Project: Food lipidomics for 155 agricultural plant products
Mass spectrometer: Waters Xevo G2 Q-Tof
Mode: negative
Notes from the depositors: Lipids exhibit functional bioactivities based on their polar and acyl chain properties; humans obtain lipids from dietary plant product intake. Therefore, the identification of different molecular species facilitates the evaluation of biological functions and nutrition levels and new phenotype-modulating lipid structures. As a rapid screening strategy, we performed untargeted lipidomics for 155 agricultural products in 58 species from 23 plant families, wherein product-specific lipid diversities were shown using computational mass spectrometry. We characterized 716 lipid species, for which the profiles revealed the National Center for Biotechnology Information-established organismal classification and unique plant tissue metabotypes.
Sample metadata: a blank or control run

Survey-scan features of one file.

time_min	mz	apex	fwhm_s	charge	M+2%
0.06	180.924	4.9e2	4	-	-
0.07	180.921	5.1e2	2	-	-
0.11	134.862	4.7e2	2	-	-
0.12	206.971	7.5e2	5	-	-
0.13	180.841	9.7e2	2	-	-
0.13	134.867	4.6e2	3	-	-
0.13	182.920	5.1e2	5	-	-
0.14	109.041	5.8e2	3	-	-
0.15	132.869	5.5e2	3	-	-
0.16	162.841	4.6e2	7	-	-
0.18	210.950	5.8e2	7	-	-
0.18	132.864	4.9e2	2	-	-
0.19	195.911	5.8e2	2	-	-
0.20	160.844	6.3e2	3	-	-
0.20	132.867	4.2e2	2	-	-
0.21	189.859	4.1e2	2	-	-
0.23	187.858	7.0e2	2	-	-
0.23	134.865	5.0e2	3	-	-
0.23	109.041	4.6e2	4	-	-
0.23	182.923	5.0e2	4	-	-
0.23	136.858	4.9e2	1	-	-
0.25	129.974	5.0e2	4	-	-
0.27	146.966	2.2e3	4	-	-
0.28	180.840	9.1e2	4	-	-
0.29	176.844	1.0e3	4	-	-
0.33	210.950	6.2e2	2	-	-
0.33	180.921	7.3e2	3	-	-
0.34	206.972	5.4e2	3	-	-
0.35	182.921	5.6e2	5	-	-
0.35	160.840	4.7e2	3	-	-
0.36	206.976	5.8e2	3	-	-
0.38	180.840	7.4e2	5	-	-
0.38	189.859	5.1e2	1	-	-
0.41	134.867	9.3e2	4	-	-
0.41	132.868	7.3e2	4	-	-
0.41	182.923	8.0e2	3	-	-
0.41	134.864	6.3e2	5	-	-
0.43	180.922	9.9e2	3	-	-
0.44	210.949	7.1e2	3	-	-
0.46	187.862	4.5e2	6	-	-
0.48	182.923	4.7e2	4	-	-
0.49	322.711	6.3e2	2	-	-
0.50	210.947	8.3e2	2	-	-
0.51	109.040	5.6e2	3	-	-
0.53	134.863	5.1e2	1	-	-
0.53	176.843	1.2e3	2	-	-
0.54	136.864	4.6e2	1	-	-
0.56	180.840	7.4e2	3	-	-
0.56	182.921	4.7e2	1	-	-
0.58	182.919	5.5e2	5	-	-
0.59	180.836	4.7e2	2	-	-
0.60	210.947	7.7e2	3	-	-
0.61	134.863	4.5e2	1	-	-
0.61	210.951	7.1e2	4	-	-
0.61	146.936	5.5e2	1	-	-
0.64	206.965	4.6e2	2	-	-
0.66	210.951	8.6e2	3	-	-
0.67	182.922	4.6e2	3	-	-
0.68	132.868	4.7e2	2	-	-
0.68	293.177	5.4e2	2	-	-
0.68	187.864	4.3e2	3	-	-
0.69	178.977	4.3e2	5	-	-
0.72	210.949	5.4e2	3	-	-
0.74	134.864	4.9e2	3	-	-
0.74	187.856	7.1e2	2	-	-
0.74	182.922	4.3e2	3	-	-
0.76	182.919	7.0e2	2	-	-
0.77	210.952	7.1e2	2	-	-
0.79	180.841	7.2e2	9	-	-
0.79	320.721	5.9e2	2	-	-
0.79	206.974	4.7e2	3	-	-
0.79	134.867	4.2e2	3	-	-
0.80	176.844	7.8e2	8	-	-
0.80	180.921	4.4e2	5	-	-
0.81	162.839	7.7e2	1	-	-
0.83	187.860	5.9e2	6	-	-
0.84	160.845	4.5e2	2	-	-
0.85	132.869	4.6e2	2	-	-
0.86	206.971	6.4e2	1	-	-
0.87	178.976	5.0e2	1	-	-
0.87	299.001	4.5e2	2	-	-
0.89	180.924	9.9e2	1	-	-
0.92	176.842	8.1e2	4	-	-
0.93	239.065	4.7e2	2	-	-
0.94	160.841	7.0e2	6	-	-
0.94	239.069	5.4e2	3	-	-
0.94	210.950	8.9e2	3	-	-
0.96	132.869	4.7e2	3	-	-
0.96	162.840	4.4e2	3	-	-
0.97	210.953	7.0e2	3	-	-
0.98	187.862	4.7e2	4	-	-
0.99	180.838	7.5e2	3	-	-
1.01	180.922	5.8e2	7	-	-
1.02	141.867	4.9e2	1	-	-
1.03	187.863	7.1e2	4	-	-
1.04	180.841	6.5e2	4	-	-
1.06	341.048	5.6e2	4	-	-
1.07	182.919	7.0e2	3	-	-
1.08	134.864	6.9e2	2	-	-
1.08	109.041	6.6e2	4	-	-
1.08	189.856	4.6e2	4	-	-
1.10	180.838	6.3e2	8	-	-
1.11	160.843	5.0e2	9	-	-
1.16	109.040	6.0e2	3	-	-
1.17	210.949	7.2e2	5	-	-
1.17	141.869	4.4e2	3	-	-
1.18	187.858	8.5e2	2	-	-
1.19	160.842	5.4e2	4	-	-
1.23	187.862	5.3e2	10	-	-
1.25	162.839	8.7e2	2	-	-
1.25	182.921	5.2e2	2	-	-
1.28	134.866	4.4e2	4	-	-
1.28	160.843	6.1e2	4	-	-
1.29	180.840	7.1e2	10	-	-
1.30	178.842	1.5e3	42	-	-
1.32	134.864	4.5e2	2	-	-
1.35	187.864	4.4e2	2	-	-
1.40	189.856	5.9e2	3	-	-
1.40	134.861	4.8e2	1	-	-
1.42	210.951	4.9e2	5	-	-
1.44	162.836	4.1e2	2	-	-
1.46	187.862	7.7e2	8	-	-
1.46	141.868	4.2e2	1	-	-
1.47	109.041	5.8e2	5	-	-
1.49	160.842	6.2e2	4	-	-
1.50	182.920	4.3e2	3	-	-
1.51	168.887	4.2e2	2	-	-
1.51	180.924	7.1e2	3	-	-
1.52	187.857	4.8e2	3	-	-
1.55	189.859	5.3e2	3	-	-
1.56	210.950	4.3e2	4	-	-
1.58	187.864	4.7e2	3	-	-
1.61	162.840	4.8e2	8	-	-
1.63	180.840	7.9e2	2	-	-
1.63	141.872	5.5e2	1	-	-
1.64	160.842	4.2e2	1	-	-
1.66	146.939	6.4e2	1	-	-
1.67	180.922	5.8e2	5	-	-
1.68	180.842	5.8e2	2	-	-
1.69	141.869	4.4e2	2	-	-
1.70	162.839	5.9e2	5	-	-
1.73	160.840	7.0e2	2	-	-
1.74	141.863	4.8e2	2	-	-
1.75	187.861	7.3e2	7	-	-
1.75	162.840	4.8e2	1	-	-
1.76	180.840	6.6e2	12	-	-
1.80	485.282	1.5e4	4	1	-
1.85	180.923	6.0e2	2	-	-
1.86	182.921	4.2e2	2	-	-
1.87	486.297	4.4e2	2	-	-
1.88	109.040	5.5e2	6	-	-
1.90	141.866	4.6e2	1	-	-
1.91	162.840	4.1e2	3	-	-
1.91	162.838	4.4e2	3	-	-
1.92	160.841	4.9e2	3	-	-
1.92	189.859	4.1e2	2	-	-
1.93	187.861	7.6e2	16	-	-
1.99	162.837	5.4e2	2	-	-
1.99	219.842	4.6e2	2	-	-
2.02	162.840	5.0e2	2	-	-
2.03	160.842	6.3e2	9	-	-
2.03	180.842	6.3e2	4	-	-
2.06	180.838	5.8e2	5	-	-
2.06	189.854	4.7e2	3	-	-
2.08	134.866	4.4e2	1	-	-
2.11	162.838	5.4e2	4	-	-
2.12	180.840	7.5e2	28	-	-
2.14	627.363	4.1e2	4	-	-
2.17	610.372	1.0e4	5	1	8
2.17	550.348	8.8e2	4	-	-
2.19	550.355	7.9e2	4	-	-
2.21	176.843	1.1e3	12	-	-
2.22	160.842	5.6e2	1	-	-
2.23	600.338	4.4e2	1	-	-
2.23	109.038	4.1e2	2	-	-
2.25	141.868	4.2e2	3	-	-
2.26	176.846	7.1e2	2	-	-
2.26	160.841	6.6e2	4	-	-
2.26	180.837	6.6e2	3	-	-
2.28	611.379	7.8e2	2	-	-
2.32	162.841	6.0e2	5	-	-
2.33	141.867	4.1e2	1	-	-
2.34	168.887	4.1e2	5	-	-
2.37	162.837	5.6e2	1	-	-
2.41	109.041	6.0e2	2	-	-
2.43	164.838	4.2e2	2	-	-
2.44	162.839	5.3e2	15	-	-
2.45	219.844	7.1e2	3	-	-
2.45	189.857	4.9e2	3	-	-
2.48	132.866	4.6e2	2	-	-
2.51	187.863	8.3e2	6	-	-
2.53	189.859	6.4e2	1	-	-
2.53	182.921	4.0e2	2	-	-
2.55	162.842	5.3e2	2	-	-
2.55	189.854	4.3e2	2	-	-
2.57	180.841	8.4e2	3	-	-
2.58	322.710	4.2e2	1	-	-
2.60	187.859	9.3e2	2	-	-
2.60	109.044	6.8e2	3	-	-
2.60	178.841	2.3e3	1	-	-
